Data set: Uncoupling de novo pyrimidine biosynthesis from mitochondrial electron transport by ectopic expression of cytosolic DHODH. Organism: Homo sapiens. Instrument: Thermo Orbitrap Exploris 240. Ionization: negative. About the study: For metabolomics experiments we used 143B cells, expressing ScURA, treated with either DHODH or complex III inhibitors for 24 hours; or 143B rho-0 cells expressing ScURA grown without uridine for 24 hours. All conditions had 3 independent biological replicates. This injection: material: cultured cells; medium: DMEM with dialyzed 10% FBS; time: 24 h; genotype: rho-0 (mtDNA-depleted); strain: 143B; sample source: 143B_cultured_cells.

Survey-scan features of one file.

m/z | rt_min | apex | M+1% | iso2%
156.946 | 11.18 | 6.7e5 | - | -
157.087 | 11.18 | 1.6e5 | - | -
61.000 | 11.21 | 6.9e5 | - | -
60.986 | 11.22 | 5.5e5 | - | -
320.062 | 11.22 | 4.8e5 | - | -
306.076 | 11.22 | 1.9e5 | - | -
143.108 | 11.22 | 1.1e5 | - | -
226.864 | 11.24 | 4.8e5 | - | -
64.001 | 11.24 | 1.3e5 | - | -
281.249 | 11.25 | 2.4e5 | - | -
294.916 | 11.28 | 3.2e5 | - | -
166.994 | 11.28 | 1.3e5 | - | -
156.946 | 11.30 | 8.9e5 | - | -
128.997 | 11.32 | 1.9e5 | - | -
227.992 | 11.32 | 1.6e5 | - | -
61.000 | 11.33 | 6.7e5 | - | -
344.318 | 11.33 | 2.6e5 | - | -
182.964 | 11.35 | 5.5e5 | - | -
96.960 | 11.35 | 2.2e5 | - | -
248.887 | 11.38 | 2.3e5 | - | -
60.986 | 11.39 | 7.7e5 | - | -
61.000 | 11.39 | 4.2e5 | - | -
281.161 | 11.39 | 2.1e5 | - | -
96.009 | 11.39 | 1.7e5 | - | -
84.009 | 11.41 | 2.9e5 | - | -
492.861 | 11.41 | 1.7e5 | - | -
115.004 | 11.41 | 1.5e5 | - | -
249.885 | 11.41 | 1.4e5 | - | -
128.035 | 11.42 | 1.8e5 | - | -
253.998 | 11.44 | 2.7e5 | - | -
365.025 | 11.44 | 1.6e5 | - | -
100.986 | 11.46 | 3.4e5 | - | -
343.043 | 11.47 | 3.0e5 | - | -
131.071 | 11.47 | 1.1e5 | - | -
428.822 | 11.50 | 1.4e5 | - | -
87.045 | 11.55 | 2.2e5 | - | -
196.895 | 11.57 | 5.1e5 | - | -
96.960 | 11.57 | 2.3e5 | - | -
93.002 | 11.57 | 1.3e5 | - | -
470.879 | 11.58 | 3.1e5 | - | -
143.071 | 11.63 | 2.5e5 | - | -
117.019 | 11.64 | 3.1e5 | - | -
146.025 | 11.64 | 1.2e5 | - | -
216.854 | 11.66 | 1.9e5 | - | -
226.864 | 11.67 | 5.0e5 | - | -
724.831 | 11.67 | 1.5e5 | - | -
410.849 | 11.69 | 2.6e5 | - | -
89.043 | 11.69 | 1.9e5 | - | -
85.030 | 11.69 | 1.6e5 | - | -
254.929 | 11.69 | 1.5e5 | - | -
157.087 | 11.71 | 2.3e5 | - | -
239.140 | 11.72 | 1.7e5 | - | -
252.934 | 11.74 | 1.3e5 | - | -
112.937 | 11.75 | 4.0e5 | - | -
163.062 | 11.78 | 2.9e5 | - | -
212.912 | 11.78 | 1.2e5 | - | -
525.032 | 11.80 | 2.4e5 | - | -
326.845 | 11.80 | 1.3e5 | - | -
185.118 | 11.81 | 2.4e5 | - | -
115.076 | 11.81 | 1.6e5 | - | -
162.982 | 11.83 | 1.0e5 | - | -
173.104 | 11.85 | 9.2e5 | - | -
196.895 | 11.85 | 4.5e5 | - | -
176.961 | 11.86 | 2.2e5 | - | -
241.217 | 11.86 | 2.1e5 | - | -
547.014 | 11.86 | 2.1e5 | - | -
281.249 | 11.86 | 1.5e5 | - | -
82.030 | 11.88 | 1.8e5 | - | -
371.050 | 11.89 | 2.1e5 | - | -
374.878 | 11.89 | 1.6e5 | - | -
406.840 | 11.92 | 2.6e5 | - | -
256.871 | 11.92 | 1.1e5 | - | -
410.849 | 11.94 | 1.7e5 | - | -
252.934 | 11.96 | 1.6e5 | - | -
350.913 | 11.96 | 1.5e5 | - | -
258.913 | 11.97 | 1.6e5 | - | -
299.026 | 11.97 | 9.9e4 | - | -
185.155 | 11.99 | 1.4e5 | - | -
61.000 | 12.00 | 6.3e5 | - | -
60.986 | 12.02 | 5.3e5 | - | -
234.936 | 12.02 | 1.8e5 | - | -
254.929 | 12.02 | 1.1e5 | - | -
176.961 | 12.08 | 3.0e5 | - | -
257.240 | 12.08 | 2.8e5 | - | -
196.895 | 12.11 | 3.7e5 | - | -
281.249 | 12.11 | 2.6e5 | - | -
128.997 | 12.11 | 1.9e5 | - | -
372.890 | 12.13 | 4.9e5 | - | -
100.986 | 12.14 | 2.2e5 | - | -
241.217 | 12.14 | 2.0e5 | - | -
182.964 | 12.16 | 5.6e5 | - | -
416.866 | 12.16 | 2.0e5 | - | -
285.271 | 12.16 | 1.2e5 | - | -
162.982 | 12.16 | 1.2e5 | - | -
272.888 | 12.17 | 1.9e5 | - | -
407.837 | 12.17 | 1.4e5 | - | -
212.913 | 12.17 | 1.4e5 | - | -
82.030 | 12.17 | 1.3e5 | - | -
128.035 | 12.17 | 1.2e5 | - | -
191.020 | 12.19 | 6.3e5 | - | -
350.927 | 12.19 | 1.4e5 | - | -
294.916 | 12.20 | 1.8e5 | - | -
60.981 | 12.20 | 1.6e5 | - | -
252.934 | 12.20 | 1.3e5 | - | -
60.999 | 12.22 | 6.3e5 | - | -
60.986 | 12.22 | 4.8e5 | - | -
410.849 | 12.24 | 1.7e5 | - | -
199.000 | 12.24 | 1.6e5 | - | -
297.244 | 12.27 | 2.3e5 | - | -
269.249 | 12.27 | 1.8e5 | - | -
96.009 | 12.27 | 1.5e5 | - | -
281.161 | 12.27 | 1.3e5 | - | -
61.000 | 12.28 | 6.6e5 | - | -
448.897 | 12.28 | 1.7e5 | - | -
199.134 | 12.28 | 1.4e5 | - | -
184.961 | 12.30 | 2.2e5 | - | -
74.993 | 12.30 | 1.1e5 | - | -
88.004 | 12.31 | 1.3e5 | - | -
78.959 | 12.33 | 3.0e5 | - | -
257.240 | 12.33 | 2.4e5 | - | -
143.108 | 12.33 | 1.5e5 | - | -
226.864 | 12.35 | 3.7e5 | - | -
175.960 | 12.35 | 3.0e5 | - | -
414.858 | 12.35 | 1.4e5 | - | -
213.150 | 12.39 | 1.4e5 | - | -
344.319 | 12.41 | 2.7e5 | - | -
237.134 | 12.41 | 2.4e5 | - | -
115.004 | 12.41 | 1.9e5 | - | -
252.934 | 12.41 | 1.5e5 | - | -
570.836 | 12.42 | 2.7e5 | - | -
90.934 | 12.42 | 1.2e5 | - | -
428.822 | 12.44 | 2.4e5 | - | -
470.879 | 12.44 | 2.1e5 | - | -
416.866 | 12.44 | 1.8e5 | - | -
166.994 | 12.44 | 1.5e5 | - | -
212.913 | 12.47 | 1.7e5 | - | -
61.001 | 12.49 | 4.0e5 | - | -
78.959 | 12.49 | 3.9e5 | - | -
392.876 | 12.49 | 2.9e5 | - | -
351.923 | 12.49 | 2.1e5 | - | -
564.831 | 12.49 | 1.6e5 | - | -
60.986 | 12.50 | 4.8e5 | - | -
234.924 | 12.52 | 4.2e5 | - | -
430.993 | 12.52 | 2.3e5 | - | -
812.812 | 12.53 | 1.8e5 | - | -
216.925 | 12.55 | 2.2e5 | - | -
416.866 | 12.56 | 2.0e5 | - | -
351.923 | 12.58 | 2.7e5 | - | -
128.997 | 12.58 | 2.0e5 | - | -
213.150 | 12.60 | 2.3e5 | - | -
61.000 | 12.61 | 6.8e5 | - | -
60.986 | 12.61 | 4.8e5 | - | -
407.838 | 12.64 | 1.3e5 | - | -
112.986 | 12.66 | 7.8e5 | - | -
428.822 | 12.66 | 2.4e5 | - | -
94.991 | 12.66 | 2.2e5 | - | -
165.041 | 12.66 | 1.3e5 | - | -
143.071 | 12.67 | 2.7e5 | - | -
93.001 | 12.69 | 1.5e5 | - | -
199.000 | 12.69 | 1.3e5 | - | -
162.982 | 12.69 | 1.3e5 | - | -
258.913 | 12.70 | 1.2e5 | - | -
234.936 | 12.72 | 2.1e5 | - | -
586.814 | 12.72 | 1.7e5 | - | -
230.914 | 12.75 | 4.2e5 | - | -
352.924 | 12.75 | 2.7e5 | - | -
582.804 | 12.75 | 2.0e5 | - | -
82.030 | 12.75 | 1.1e5 | - | -
185.155 | 12.77 | 1.4e5 | - | -
116.929 | 12.80 | 7.6e5 | - | -
241.217 | 12.83 | 2.6e5 | - | -
213.186 | 12.85 | 2.0e5 | - | -
350.927 | 12.85 | 1.9e5 | - | -
249.885 | 12.86 | 3.2e5 | - | -
157.123 | 12.86 | 2.2e5 | - | -
350.913 | 12.86 | 1.8e5 | - | -
272.934 | 12.88 | 3.7e5 | - | -
185.118 | 12.89 | 2.0e5 | - | -
272.887 | 12.89 | 1.8e5 | - | -
60.987 | 12.91 | 6.1e5 | - | -
448.897 | 12.91 | 2.0e5 | - | -
89.043 | 12.91 | 1.6e5 | - | -
185.082 | 12.91 | 1.4e5 | - | -
212.913 | 12.94 | 2.1e5 | - | -
85.030 | 12.94 | 1.9e5 | - | -
406.840 | 12.96 | 2.6e5 | - | -
184.961 | 12.96 | 2.3e5 | - | -
735.820 | 12.96 | 1.5e5 | - | -
272.924 | 12.97 | 9.3e5 | - | -
237.124 | 12.97 | 4.6e5 | - | -
199.000 | 12.97 | 1.2e5 | - | -
564.831 | 12.99 | 2.1e5 | - | -
592.830 | 12.99 | 2.0e5 | - | -
131.071 | 13.00 | 1.5e5 | - | -
410.849 | 13.02 | 2.3e5 | - | -
548.854 | 13.03 | 3.5e5 | - | -
350.927 | 13.07 | 1.6e5 | - | -
71.014 | 13.10 | 2.2e5 | - | -
586.813 | 13.10 | 1.7e5 | - | -
248.887 | 13.11 | 3.1e5 | - | -
